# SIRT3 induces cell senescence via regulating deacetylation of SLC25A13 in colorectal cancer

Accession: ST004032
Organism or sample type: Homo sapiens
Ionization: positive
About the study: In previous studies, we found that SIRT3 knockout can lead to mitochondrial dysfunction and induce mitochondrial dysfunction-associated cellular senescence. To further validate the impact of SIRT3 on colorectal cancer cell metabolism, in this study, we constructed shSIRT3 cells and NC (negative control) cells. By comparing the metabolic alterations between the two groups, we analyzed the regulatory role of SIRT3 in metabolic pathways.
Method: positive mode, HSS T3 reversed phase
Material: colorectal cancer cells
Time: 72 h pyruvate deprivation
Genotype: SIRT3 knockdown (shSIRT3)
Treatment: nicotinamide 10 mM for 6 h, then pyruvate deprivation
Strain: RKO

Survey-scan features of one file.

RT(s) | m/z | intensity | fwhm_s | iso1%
619 | 839.8574 | 9.4e5 | 8 | -
619 | 228.1218 | 7.3e5 | 7 | -
619 | 779.4233 | 5.2e5 | 6 | -
619 | 840.0566 | 5.1e5 | 7 | -
619 | 532.1972 | 5.0e5 | 5 | -
619 | 546.3527 | 3.2e5 | 52 | -
619 | 460.1901 | 3.0e5 | 7 | -
619 | 129.0654 | 3.0e5 | 24 | -
620 | 839.2561 | 1.2e6 | 8 | -
620 | 1049.0684 | 1.1e6 | 8 | 85
620 | 714.8891 | 4.1e5 | 14 | -
621 | 254.2464 | 2.2e6 | 7 | 17
621 | 357.0858 | 1.2e6 | 5 | -
621 | 839.0552 | 5.5e5 | 9 | -
621 | 114.0370 | 5.1e5 | 8 | -
621 | 217.1423 | 3.2e5 | 4 | -
621 | 219.1733 | 3.1e5 | 68 | -
622 | 335.1040 | 5.4e6 | 6 | 18
622 | 160.0418 | 4.3e6 | 5 | -
622 | 176.0697 | 2.8e6 | 5 | 8
622 | 331.2823 | 1.6e6 | 23 | -
622 | 288.2516 | 9.3e5 | 6 | -
622 | 262.1059 | 6.5e5 | 5 | -
622 | 606.3384 | 4.3e5 | 7 | -
622 | 216.1007 | 3.8e5 | 4 | -
623 | 80.0498 | 4.6e6 | 21 | -
623 | 529.3679 | 2.6e6 | 5 | 28
623 | 481.3095 | 1.5e6 | 65 | -
623 | 306.2080 | 4.2e5 | 4 | -
623 | 1048.5676 | 3.9e5 | 8 | -
624 | 198.1842 | 2.5e6 | 5 | 14
624 | 289.2469 | 2.3e6 | 6 | -
624 | 180.1737 | 1.6e6 | 6 | -
624 | 382.1521 | 1.5e6 | 6 | -
624 | 163.1473 | 7.4e5 | 6 | -
624 | 208.1684 | 6.7e5 | 5 | -
624 | 181.1577 | 5.9e5 | 5 | -
624 | 245.1734 | 5.6e5 | 7 | -
624 | 256.1317 | 4.1e5 | 4 | -
624 | 112.9665 | 3.9e5 | 64 | -
624 | 227.1630 | 3.2e5 | 4 | -
625 | 282.1449 | 9.5e5 | 5 | -
625 | 509.3538 | 4.6e5 | 4 | -
625 | 761.5006 | 4.3e5 | 5 | -
625 | 121.1008 | 2.9e5 | 26 | -
626 | 200.2363 | 2.2e6 | 6 | 12
626 | 418.3865 | 1.2e6 | 4 | -
626 | 112.5193 | 6.9e5 | 15 | -
626 | 714.5552 | 5.2e5 | 7 | -
626 | 185.1638 | 3.0e5 | 4 | -
627 | 414.3303 | 2.1e6 | 4 | 26
627 | 334.2933 | 5.4e5 | 4 | -
627 | 529.1802 | 5.1e5 | 13 | -
627 | 125.0957 | 4.1e5 | 18 | -
628 | 258.2777 | 1.1e6 | 5 | -
628 | 462.3401 | 1.1e6 | 9 | 28
628 | 180.1010 | 3.9e5 | 5 | -
628 | 169.0487 | 2.9e5 | 8 | -
629 | 316.2829 | 4.9e5 | 4 | -
629 | 172.9555 | 3.6e5 | 79 | -
630 | 346.3296 | 7.3e5 | 5 | -
630 | 469.1598 | 5.5e5 | 3 | -
631 | 250.1107 | 2.0e6 | 5 | -
631 | 448.2304 | 1.0e6 | 5 | -
631 | 476.2621 | 6.9e5 | 4 | -
631 | 484.3009 | 4.2e5 | 7 | -
631 | 273.1252 | 3.9e5 | 4 | -
631 | 257.1304 | 3.0e5 | 4 | -
631 | 93.0700 | 3.0e5 | 24 | -
632 | 304.2829 | 2.4e6 | 5 | 16
632 | 131.5330 | 2.1e6 | 33 | -
632 | 687.2113 | 1.5e6 | 13 | 39
632 | 276.2671 | 9.5e5 | 7 | 22
632 | 214.2518 | 8.4e5 | 6 | -
632 | 169.0599 | 7.4e5 | 5 | -
633 | 445.1833 | 2.0e6 | 5 | 27
633 | 528.1771 | 1.7e6 | 14 | -
633 | 353.1144 | 6.5e5 | 12 | -
633 | 169.1214 | 3.7e5 | 13 | -
633 | 467.1654 | 3.7e5 | 5 | -
633 | 133.1006 | 3.0e5 | 14 | -
634 | 280.2619 | 5.0e6 | 5 | 20
634 | 480.3060 | 5.0e6 | 107 | -
634 | 151.1110 | 4.3e5 | 18 | -
635 | 431.2040 | 1.7e6 | 10 | 25
635 | 96.8414 | 4.2e5 | 12 | -
636 | 453.1857 | 8.2e5 | 5 | -
636 | 104.1068 | 7.9e5 | 25 | -
636 | 112.5194 | 5.9e5 | 10 | -
636 | 239.2356 | 3.3e5 | 50 | -
637 | 114.0163 | 4.6e5 | 11 | -
638 | 286.2724 | 1.7e6 | 8 | 19
638 | 466.3274 | 8.6e5 | 46 | -
638 | 268.2620 | 7.7e5 | 5 | -
639 | 119.0852 | 1.7e6 | 7 | -
639 | 183.9877 | 1.3e6 | 7 | -
639 | 167.9928 | 7.3e5 | 5 | -
639 | 214.1790 | 4.7e5 | 8 | -
639 | 243.2053 | 4.5e5 | 4 | -
640 | 318.1598 | 4.0e5 | 24 | -
